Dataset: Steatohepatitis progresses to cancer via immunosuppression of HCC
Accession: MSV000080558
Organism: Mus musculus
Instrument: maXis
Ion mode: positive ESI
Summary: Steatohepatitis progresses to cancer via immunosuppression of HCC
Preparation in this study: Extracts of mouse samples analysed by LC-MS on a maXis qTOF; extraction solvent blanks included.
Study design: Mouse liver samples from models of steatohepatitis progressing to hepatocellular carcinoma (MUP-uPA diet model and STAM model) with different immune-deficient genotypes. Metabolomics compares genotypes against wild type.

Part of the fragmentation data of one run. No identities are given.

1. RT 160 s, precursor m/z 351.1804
```text
86.0342:6
86.0977:11
114.0648:4
121.1015:4
122.0956:4
130.0585:4
136.0757:4
143.0938:4
150.0898:5
164.0729:7
174.0562:4
207.1409:5
214.1088:6
215.0779:4
216.1286:5
238.1107:4
243.1493:9
248.1402:100
249.1452:20
261.0938:6
262.1249:4
266.0966:5
266.1479:15
267.1553:4
269.1887:4
273.1526:5
274.1257:5
288.1413:4
310.0724:4
312.1922:4
317.1379:5
349.1104:4
349.1343:8
349.1823:12
349.2104:19
351.1752:17
```

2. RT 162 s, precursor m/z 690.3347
```text
212.0777:5
213.1240:100
213.1619:5
214.1010:6
214.1253:11
227.1079:4
230.0869:9
236.1152:4
239.0985:4
248.0921:8
283.1070:7
295.1031:6
301.1194:12
311.1056:13
323.1546:5
326.2018:4
327.1444:4
329.1185:12
330.1252:9
347.1219:7
424.1894:5
442.2063:12
460.2138:8
495.4908:5
547.1933:5
557.2482:4
592.2655:4
636.3033:7
672.2292:5
672.3173:15
673.3290:4
674.3340:6
687.2582:5
687.3279:6
688.2617:6
690.3385:52
```

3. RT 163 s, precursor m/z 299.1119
```text
84.0799:18
107.0546:7
120.0846:6
123.0429:6
127.0761:6
130.0653:6
133.0589:6
134.0974:25
136.0809:7
142.1247:6
146.0586:13
175.1294:6
177.0696:5
188.0735:6
192.1043:7
196.8776:6
207.1485:6
209.1298:7
223.0128:6
223.1089:8
226.1520:8
227.0849:6
230.0741:8
231.1565:5
235.0919:6
235.1222:7
238.1207:6
252.1681:6
255.1373:10
256.1009:5
258.0811:6
281.1284:6
294.1677:6
297.1452:18
297.1812:9
299.1126:100
```

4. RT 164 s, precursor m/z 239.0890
```text
109.0288:9
111.0821:11
118.0629:7
131.0698:8
145.0862:9
156.1013:9
157.0772:13
164.0695:14
168.0344:11
169.0740:10
174.1584:9
175.0716:8
177.0554:12
177.0950:9
182.0762:9
185.0771:10
191.0524:9
192.0636:9
193.1228:9
194.0484:9
198.1486:9
206.0541:10
210.0159:7
215.1292:10
216.0693:7
216.0891:7
220.1348:8
221.0829:9
223.0560:18
223.0921:8
223.1518:8
229.0708:9
231.0705:13
239.0902:100
```

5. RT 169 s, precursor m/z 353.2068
```text
110.0613:11
130.0587:12
133.0324:12
136.0778:18
137.0597:20
152.0525:13
153.0909:12
156.0775:16
161.0979:11
164.0709:48
165.0591:13
169.0788:11
182.0761:13
183.1476:15
188.0691:17
195.1042:13
201.1314:13
210.1134:100
211.0992:12
225.1281:12
238.0744:12
239.8457:12
251.1302:15
275.1769:11
288.1601:11
291.1940:13
297.1220:10
307.1888:14
310.1630:13
333.2019:12
334.1787:10
335.1542:12
338.1955:11
351.1451:42
351.2294:18
353.2040:87
```

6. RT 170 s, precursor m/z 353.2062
```text
86.0923:16
110.0747:20
120.0795:39
124.0508:15
129.1045:21
133.1034:21
136.0740:27
161.0647:16
161.0965:21
162.1081:15
164.0700:46
165.0536:29
166.0879:20
180.0586:16
182.0830:19
194.1129:16
194.1326:20
203.1033:17
210.1153:77
211.1144:31
221.0797:16
237.0703:20
248.1444:15
251.8965:17
263.1252:33
271.1736:27
283.1674:17
297.1845:22
311.2100:25
334.1304:19
335.1950:23
338.8681:15
351.1542:40
351.2024:35
351.2291:43
353.2021:100
```

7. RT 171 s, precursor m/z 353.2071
```text
86.0943:47
116.0699:32
123.0795:34
132.1019:50
136.0812:35
140.0735:31
147.0628:36
151.0704:45
160.0435:52
164.0670:42
166.0869:34
175.1119:33
206.1213:39
210.1086:64
211.1062:34
215.0941:34
215.1363:31
227.1381:36
230.1139:31
235.0907:42
247.1246:52
285.6976:35
307.1914:46
308.1534:34
311.2018:39
312.7022:32
319.1288:36
319.1658:56
334.2079:61
335.1793:64
341.7082:31
343.6714:36
351.1331:66
351.1941:100
351.2242:76
351.6915:45
```

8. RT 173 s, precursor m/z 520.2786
```text
84.0495:5
84.0797:3
107.0509:3
120.0829:3
129.1003:5
132.0784:3
136.0746:3
167.1202:3
206.0922:3
206.1188:38
207.1191:7
211.1415:3
220.1327:8
239.1383:5
256.0638:3
260.1604:5
263.1411:5
277.1932:8
292.1613:3
293.1934:3
329.1086:3
336.1500:3
343.0997:3
356.2420:3
393.2133:3
425.2433:28
426.2426:7
431.2516:4
503.1651:4
517.2032:3
517.2488:5
517.2811:6
518.2427:8
518.2928:3
518.3322:6
520.2804:100
```

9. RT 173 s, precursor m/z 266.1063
```text
84.0824:43
95.0838:19
115.0377:12
120.0789:22
125.0630:14
131.0645:12
133.0520:13
134.0951:25
140.1066:14
143.0833:18
151.1137:12
155.1214:14
163.0372:12
165.0263:27
176.1088:22
182.0493:74
183.0524:16
200.0755:19
201.0831:12
201.1330:14
205.0235:14
207.1363:13
208.0612:12
214.0879:13
219.1297:13
231.0652:22
238.0887:16
242.0944:14
242.1370:17
245.1041:12
249.1124:54
250.1147:13
257.0974:15
262.0200:13
264.2045:30
266.1065:100
```

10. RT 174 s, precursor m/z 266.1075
```text
87.0707:19
102.0579:27
107.0506:23
111.0823:21
119.0530:22
120.0763:23
127.0731:27
130.0847:21
131.0895:18
134.0739:20
146.1071:21
150.0928:18
151.0474:26
152.0626:19
159.0752:19
175.1279:19
182.0492:25
191.0737:22
193.0397:18
212.1550:25
213.0972:24
223.1444:21
224.1408:25
224.1690:21
229.1175:19
229.1541:26
231.1360:19
236.0261:23
243.1013:36
248.1017:34
248.1917:19
249.1049:35
249.1257:30
250.1055:25
264.1065:37
266.1077:100
```

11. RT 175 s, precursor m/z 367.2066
```text
81.0716:33
84.0808:31
86.0952:72
109.1005:38
116.0722:60
120.0811:55
129.1016:33
130.0847:32
131.0837:31
156.0784:55
197.0839:44
201.1264:36
213.1210:34
236.1369:37
237.0935:44
237.1403:41
267.1204:33
276.2061:35
281.1027:31
302.1871:41
311.2157:45
319.1255:33
321.1884:31
322.2114:55
329.1580:47
329.2201:53
345.0944:42
347.1864:95
348.1894:39
349.1968:41
350.2292:44
352.1279:36
359.6624:38
365.1589:67
365.1957:79
367.2077:100
```

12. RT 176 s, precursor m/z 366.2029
```text
84.0799:41
86.0963:19
107.0509:17
111.0792:18
120.0811:24
136.0755:26
147.1149:30
151.0804:19
157.0770:21
189.1277:22
201.1253:23
209.0821:17
217.1226:23
235.0810:18
276.2077:18
288.1278:17
293.2148:18
303.1387:24
303.1938:19
306.0967:19
311.2304:23
321.1626:19
322.2131:21
329.1785:18
331.1980:19
333.2135:20
336.1773:22
347.1875:31
349.0900:18
349.1984:25
350.2245:21
360.1583:22
363.6675:18
364.1783:41
364.2207:48
366.1993:100
```

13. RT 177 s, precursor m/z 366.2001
```text
95.0846:21
116.0739:25
129.0991:25
135.1175:25
147.1183:23
148.0717:24
156.0799:30
162.1253:24
167.0705:22
173.0613:22
176.1105:28
183.0794:21
184.1102:22
186.0494:20
187.1144:27
207.0732:19
227.1000:26
233.1191:23
238.0961:24
240.1227:20
261.1620:21
268.0940:29
282.1158:21
293.2165:39
301.1949:21
311.2249:21
344.1558:20
346.1501:26
347.1826:61
347.2344:21
348.1825:32
350.2105:21
355.1651:36
364.1841:50
364.2180:71
366.2021:100
```

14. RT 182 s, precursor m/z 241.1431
```text
81.0453:7
81.0636:12
85.0638:7
86.0927:8
109.1040:8
121.0396:7
121.1036:12
123.0902:8
128.0708:9
129.0656:8
129.0894:7
135.1158:14
152.0757:11
153.0716:11
156.0434:10
163.0422:8
163.0956:11
164.1199:12
175.0608:10
177.1253:11
181.0980:8
186.0738:8
188.0432:9
194.0830:9
194.1217:8
195.1390:11
204.9906:9
208.1485:8
219.0487:9
221.1265:10
223.1359:8
225.1526:9
229.0720:8
231.0715:8
238.1637:11
241.1451:100
```

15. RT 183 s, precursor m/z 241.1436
```text
79.0549:11
86.0956:14
95.0486:11
97.9912:11
107.0479:13
112.0847:11
115.0537:14
121.0283:11
123.0414:11
127.0634:14
129.0882:19
134.0476:13
134.0662:13
135.1145:14
140.0983:11
143.0660:11
152.0677:19
153.0524:11
153.0771:11
161.0973:12
182.0918:14
190.0386:15
191.0930:16
192.0050:13
192.0587:14
192.0950:14
199.1420:15
200.0498:19
222.2368:12
223.1398:14
224.1329:11
225.1272:15
225.1480:14
226.1424:11
230.0609:14
241.1432:100
```

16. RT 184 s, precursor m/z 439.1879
```text
84.0831:17
86.0949:48
116.0711:23
123.0773:16
136.0760:16
138.0632:16
143.1183:20
151.0414:17
177.0543:16
201.0605:23
202.1400:14
245.1469:15
250.2318:18
260.0990:15
265.0787:15
280.1743:15
291.0693:17
299.0859:15
305.0817:16
323.0956:37
353.1068:19
391.1641:15
394.1617:22
396.2436:19
415.6709:15
418.1207:17
419.1830:17
421.1155:20
422.1596:44
423.1638:22
423.2498:24
428.6877:22
436.7068:17
437.2154:30
437.2474:23
439.1891:100
```

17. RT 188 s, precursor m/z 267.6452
```text
107.0480:18
110.0749:32
133.1024:31
134.1027:20
138.0671:24
153.0524:21
156.0760:100
158.0760:25
163.0721:18
169.0132:21
171.0556:31
182.0827:18
184.1051:22
189.1276:24
193.1044:22
198.0700:18
199.0450:20
201.1323:25
215.0907:29
220.1039:24
223.1467:27
235.0626:25
243.0915:18
243.1590:18
245.2110:18
251.1272:40
252.0873:19
257.1499:19
262.1193:24
265.1437:25
266.0039:20
266.1130:28
```

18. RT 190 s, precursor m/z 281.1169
```text
86.0844:7
86.0988:10
93.0666:7
97.0629:7
106.0507:7
107.0468:38
124.0820:10
127.0381:7
137.0684:10
143.0791:8
144.0852:7
151.0526:7
153.1297:6
159.0771:7
161.0602:13
173.0753:7
180.1381:6
180.9536:9
186.1001:7
187.0767:26
188.1298:8
196.0849:7
221.1176:11
233.1515:8
234.1204:9
239.0984:8
240.1106:8
250.0932:8
251.1743:8
253.1512:9
261.1252:7
262.1410:7
263.1080:11
270.0812:9
279.1644:10
281.1200:100
```

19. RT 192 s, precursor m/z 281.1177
```text
84.0787:7
86.0975:7
95.0511:8
99.0771:8
121.0417:7
129.0873:7
130.0634:8
130.0907:8
133.0738:9
136.0812:9
149.1330:7
159.0795:10
161.1329:13
171.1214:8
177.1023:12
184.0719:7
198.0434:12
199.0882:10
200.0344:8
206.1360:7
207.1432:17
212.0878:7
233.0095:7
240.1535:8
243.1325:8
247.1305:17
258.1974:8
259.1429:11
262.0746:7
263.1287:14
263.1532:13
263.2328:7
264.0892:9
279.1399:19
279.2055:8
281.1162:100
```

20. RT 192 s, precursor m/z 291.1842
```text
84.0807:31
90.0537:27
119.0830:28
124.1207:49
129.0667:29
131.1201:29
133.1055:28
136.1196:57
139.0779:58
143.0461:37
145.0582:32
146.0605:100
147.0484:41
157.9919:27
162.0923:72
163.0745:36
165.0707:31
170.1028:42
183.1159:54
187.1091:38
208.0899:29
209.1495:28
211.1398:67
216.0843:46
228.2038:38
230.1566:34
237.1484:40
238.1486:38
245.0900:33
251.1752:30
253.1672:29
255.1601:52
271.1752:31
273.1786:44
284.1433:28
289.0618:36
```

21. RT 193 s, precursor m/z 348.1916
```text
84.0800:18
86.0941:39
113.0706:19
119.0868:22
141.0546:16
151.0833:16
159.0588:18
162.1025:22
167.0711:21
185.0795:22
189.1156:17
190.1199:20
192.1305:20
198.0902:23
203.1055:21
213.1320:17
230.1044:16
242.0651:20
242.1649:19
255.1107:18
256.9903:18
259.1756:19
264.1047:21
267.1774:29
285.1807:24
286.1903:29
293.2049:28
304.2030:32
305.1913:19
319.1799:20
329.1010:22
331.1899:26
346.1425:25
346.1871:38
346.2231:32
348.1950:100
```

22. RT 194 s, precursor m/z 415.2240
```text
105.0679:3
107.0506:6
130.0877:3
133.0967:3
135.1138:3
137.0607:14
140.1138:3
149.0590:4
179.0347:5
205.0936:3
220.1335:24
221.1351:3
237.1619:14
250.1456:23
251.1476:7
265.1373:3
267.1693:14
268.1721:7
271.1720:3
283.1192:3
284.1108:5
294.1507:3
297.0307:4
297.0760:60
298.0790:8
299.0890:4
300.0904:3
367.1391:4
372.1587:4
377.2678:5
380.2799:3
398.2021:3
413.1619:5
413.2474:20
413.2984:17
415.2238:100
```

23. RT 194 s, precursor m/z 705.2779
```text
173.1173:11
177.0194:17
213.1236:10
250.0864:12
252.1262:15
253.1289:10
263.1212:16
337.6840:10
352.2279:14
426.1381:18
443.1642:95
444.1558:16
461.1692:67
462.1831:20
472.1535:13
489.1807:16
497.2127:20
529.7466:12
544.1569:11
555.6910:13
560.2503:16
562.2581:12
578.2127:50
579.2123:18
616.2217:14
658.3474:11
667.1837:13
677.2802:18
685.2046:10
685.2641:20
688.2451:12
702.2888:11
702.3469:10
702.4056:14
703.3187:22
705.2720:100
```

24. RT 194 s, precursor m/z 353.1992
```text
86.0950:32
109.0994:37
120.0763:28
134.0955:60
171.0815:34
175.1200:24
177.0547:24
182.0492:34
183.1086:29
199.1124:24
208.0967:29
243.1402:34
257.1628:33
263.2341:24
271.1703:66
285.1496:25
287.1444:25
289.1865:44
289.2812:28
291.2071:31
299.1700:26
315.2015:39
317.1566:24
324.1167:38
333.1537:31
334.2234:53
335.1902:100
335.2241:42
336.1920:44
337.1411:29
337.1957:27
338.1013:25
351.1093:26
351.1486:60
351.1796:66
351.2089:88
```

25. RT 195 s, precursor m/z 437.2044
```text
84.0814:9
95.0441:5
120.0806:8
121.1007:5
131.0827:7
132.0782:6
136.0840:4
148.0724:6
154.0887:5
163.0498:5
166.0978:8
173.1320:6
182.1025:4
185.0967:5
199.0961:6
203.0697:5
213.1267:5
220.1205:5
231.0721:4
236.0864:4
279.1367:5
304.0981:5
313.1188:4
317.1365:5
321.1625:6
341.1828:5
367.0790:4
391.1186:4
418.2167:5
418.7558:6
421.2155:5
434.2418:6
434.5161:5
435.2126:12
435.2411:11
437.2042:100
```

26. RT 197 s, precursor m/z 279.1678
```text
81.0673:15
83.0390:16
84.0793:35
95.0851:16
107.0483:32
110.0733:17
119.0192:18
120.0786:100
149.0234:18
155.0314:20
155.0987:16
163.0916:16
164.9992:15
167.0761:15
167.1130:16
185.0392:15
187.0748:18
205.0959:15
211.1422:16
213.1262:16
220.1291:18
231.1036:16
235.1542:14
239.1095:21
245.1095:18
248.0862:16
250.1994:16
255.1266:15
257.1117:20
257.1652:20
271.1595:19
277.1469:17
277.1891:15
279.1694:89
```

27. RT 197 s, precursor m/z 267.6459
```text
84.0798:38
86.0573:36
119.0836:38
119.1021:45
120.0778:39
126.0914:38
133.0646:81
154.1001:36
156.0785:100
158.1249:44
159.0456:45
167.0907:42
175.1198:55
189.0519:99
189.1167:53
191.0744:36
203.0683:59
203.1660:42
204.0919:41
215.1106:58
219.1057:61
221.1237:49
221.1592:52
222.1229:61
230.1201:55
231.0374:38
234.0951:38
235.0814:38
237.1221:39
245.1005:42
249.0763:52
252.1670:38
256.1475:73
257.1112:80
259.1364:71
266.1027:41
```

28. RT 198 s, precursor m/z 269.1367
```text
84.0823:5
85.0637:9
95.0248:5
108.0539:4
110.0720:5
130.0859:4
131.0892:5
139.0986:6
142.0944:3
144.0792:4
151.0836:3
156.0728:11
181.0988:3
190.1179:4
194.0217:4
199.1491:5
205.1190:3
215.0736:3
228.9686:5
237.0872:8
239.0569:4
246.0700:3
251.1509:4
253.1923:10
259.0346:3
259.0967:4
259.1455:4
267.1395:4
267.2034:4
269.1357:100
```

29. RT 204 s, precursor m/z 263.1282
```text
83.0829:9
92.0598:8
93.0697:10
112.1157:10
125.0569:14
128.0853:13
130.0870:8
133.0574:8
134.0725:8
136.0788:9
139.0741:62
141.0898:33
144.0448:8
147.1153:22
151.0732:8
159.1104:8
163.0786:8
164.0270:8
168.1368:10
175.1138:9
191.0581:11
192.0955:8
202.1361:9
204.0663:8
209.0755:14
215.8268:11
217.1203:14
234.0745:11
235.1479:8
237.1668:10
243.1251:9
244.1835:10
246.0746:11
247.0960:9
247.1364:13
263.1296:100
```

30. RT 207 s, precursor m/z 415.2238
```text
122.0375:33
127.0506:25
136.0741:24
137.0591:58
143.1059:25
149.0575:33
169.0963:26
174.0879:30
179.0701:57
182.0934:30
190.0614:33
218.0629:41
220.1337:83
228.8144:25
233.1236:37
237.1597:85
250.1425:92
267.1729:35
275.1094:28
282.1578:25
284.0976:33
286.1501:25
297.0716:68
298.0816:34
299.0989:30
331.6714:25
351.1606:28
351.2383:26
382.1438:26
395.1493:27
396.2445:32
397.1461:26
412.9861:42
413.1134:57
413.2085:80
413.2519:100
```

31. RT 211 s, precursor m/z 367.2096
```text
137.0522:7
139.0776:6
148.1156:11
157.0963:6
159.0816:7
166.0857:6
172.1114:6
177.0805:6
178.0476:8
193.0871:14
207.0957:6
212.0788:11
217.1208:11
219.0900:9
221.1564:7
224.1361:12
236.1348:6
246.1380:6
257.1917:6
265.1517:6
276.2078:7
277.1424:7
278.1508:7
287.2083:8
298.1780:8
315.2724:7
319.1511:7
347.1627:7
347.1872:11
348.1974:10
349.2171:9
356.6773:6
365.1508:8
365.1962:26
365.2509:7
367.2094:100
```

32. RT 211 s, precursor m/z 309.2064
```text
81.0702:21
97.0989:24
105.0689:29
107.0473:15
120.0779:18
125.0970:22
131.0848:17
132.0732:21
135.1183:13
140.0650:17
147.0813:31
147.1148:20
150.0565:34
162.0929:15
165.0880:15
177.1294:13
182.0724:14
182.0981:14
190.1201:27
196.1295:49
201.0844:16
201.1685:14
223.9866:14
231.1166:19
256.1756:22
260.1419:20
265.1661:16
273.1840:17
288.1389:23
289.1513:31
290.1412:20
291.1960:16
292.1937:26
293.2149:21
307.1593:17
309.2029:100
```

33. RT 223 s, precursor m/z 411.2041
```text
88.0892:12
137.0605:13
151.0049:12
156.1136:11
167.1136:10
177.0569:34
181.0097:17
182.0589:11
197.1288:13
203.0724:11
221.1291:12
235.0607:100
245.1231:12
245.1837:10
249.1503:13
251.0911:13
275.1250:13
278.1517:10
291.1172:69
292.1196:12
296.1590:11
298.0870:13
309.1451:12
321.1789:14
336.1211:10
354.1748:11
375.2649:12
376.2169:16
379.2304:12
387.1777:16
391.2634:15
392.2150:15
393.1874:21
394.2729:13
408.7373:17
409.2115:79
```

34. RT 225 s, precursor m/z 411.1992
```text
89.1091:3
107.0485:2
117.0345:2
119.0521:2
145.0289:23
147.0437:35
148.0475:4
149.0595:5
177.0542:100
178.0583:7
199.1177:2
218.1148:5
220.0443:2
229.1189:2
235.0600:14
235.1426:23
236.1507:4
237.0742:3
248.1281:2
261.1269:3
265.1532:19
266.1562:4
275.1308:4
291.1236:15
292.1252:2
293.1430:3
309.1324:3
329.0719:2
357.1775:2
364.1674:2
367.2272:3
393.2266:3
393.2585:2
409.1738:2
409.2246:9
409.2726:4
```

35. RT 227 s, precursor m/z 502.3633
```text
79.0540:6
86.0976:5
117.0725:6
120.0801:6
130.0887:5
143.0816:5
161.1279:5
171.1157:8
176.1140:6
185.1277:6
187.1497:8
189.1258:6
197.1257:5
199.1501:6
213.1643:6
225.1656:6
229.1680:6
231.1368:5
254.1158:5
255.0680:5
263.1410:9
267.1326:5
291.1099:6
305.1809:5
306.1371:6
320.2197:5
373.2026:8
469.2702:5
484.3478:5
487.3233:7
499.2390:6
499.3211:5
500.2103:7
500.2719:14
500.3153:10
502.3652:100
```

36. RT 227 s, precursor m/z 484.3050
```text
114.0653:6
126.0926:8
129.1038:10
150.0622:9
156.0736:9
158.1143:10
164.1104:6
167.0780:5
175.1110:6
182.0830:7
183.1136:9
185.0580:6
185.1367:6
203.1076:6
212.1021:6
228.1030:6
249.1229:5
249.1598:6
264.1608:6
287.1317:6
289.1184:8
299.2296:7
305.1497:9
322.1448:7
329.2255:6
345.1469:10
365.1788:6
438.3025:10
443.2510:6
466.2828:6
469.3006:7
481.2855:15
481.7951:6
482.2819:31
482.7300:7
484.2982:100
```

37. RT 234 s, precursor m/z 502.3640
```text
119.0797:4
120.0778:4
121.0986:4
123.0460:5
133.0990:6
137.0512:4
147.1129:7
183.1240:4
189.1655:6
193.0935:5
207.1731:5
212.1103:6
215.1431:4
245.1297:6
245.1503:5
248.1004:6
251.1669:5
259.1503:4
311.0945:4
330.2012:5
335.1441:4
341.1830:4
344.1496:4
404.2430:8
449.3012:4
450.2788:4
469.3133:4
480.0578:5
484.2215:4
484.3511:8
485.2921:4
499.2885:5
500.1390:4
500.2444:13
500.3042:14
502.3632:100
```

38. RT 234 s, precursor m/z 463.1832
```text
86.0973:11
119.0851:10
125.0958:6
149.0638:7
156.0751:10
157.1024:5
183.1160:6
184.0758:5
196.0968:5
204.0962:7
214.0906:5
217.1288:6
225.0993:6
237.1334:7
291.2028:6
295.1070:6
297.2008:6
301.1313:6
337.1511:6
361.1569:6
402.2121:5
418.2945:6
424.2148:5
424.2723:6
424.3033:5
428.1047:5
429.3133:5
443.2458:6
443.3159:5
460.1781:5
460.2538:6
461.2000:8
461.2219:8
461.2583:10
461.2868:9
463.1838:100
```

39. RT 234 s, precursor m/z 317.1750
```text
84.0800:21
119.0792:21
121.1017:24
123.1160:18
124.0881:18
133.0666:24
135.1198:34
147.1139:20
153.0530:21
155.0821:25
156.0781:30
166.0845:18
177.0576:56
179.0711:25
187.1498:29
191.0663:24
195.0681:32
205.1205:25
221.1439:20
225.1295:20
229.0858:23
229.1205:29
230.0946:22
239.1382:18
270.1184:19
271.1603:27
274.0517:39
275.1213:27
299.1602:42
299.2022:19
300.1748:20
302.0417:38
303.1228:19
315.1634:25
315.1967:33
317.1771:100
```

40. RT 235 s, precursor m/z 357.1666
```text
84.0793:11
107.0871:14
109.0663:13
109.0988:12
121.0646:14
123.1186:27
124.0776:16
128.0679:14
139.1167:13
153.0574:14
159.0910:14
168.0699:10
183.1109:12
185.1319:10
195.0972:13
207.0327:11
229.1442:10
239.1746:12
263.2312:10
297.0961:14
313.0419:11
313.1705:12
321.2522:13
337.2373:24
337.2899:10
338.1353:10
339.1571:16
339.2809:11
340.1989:15
341.2045:15
355.0872:13
355.1416:11
355.1639:12
355.2122:25
355.2427:21
357.1653:100
```
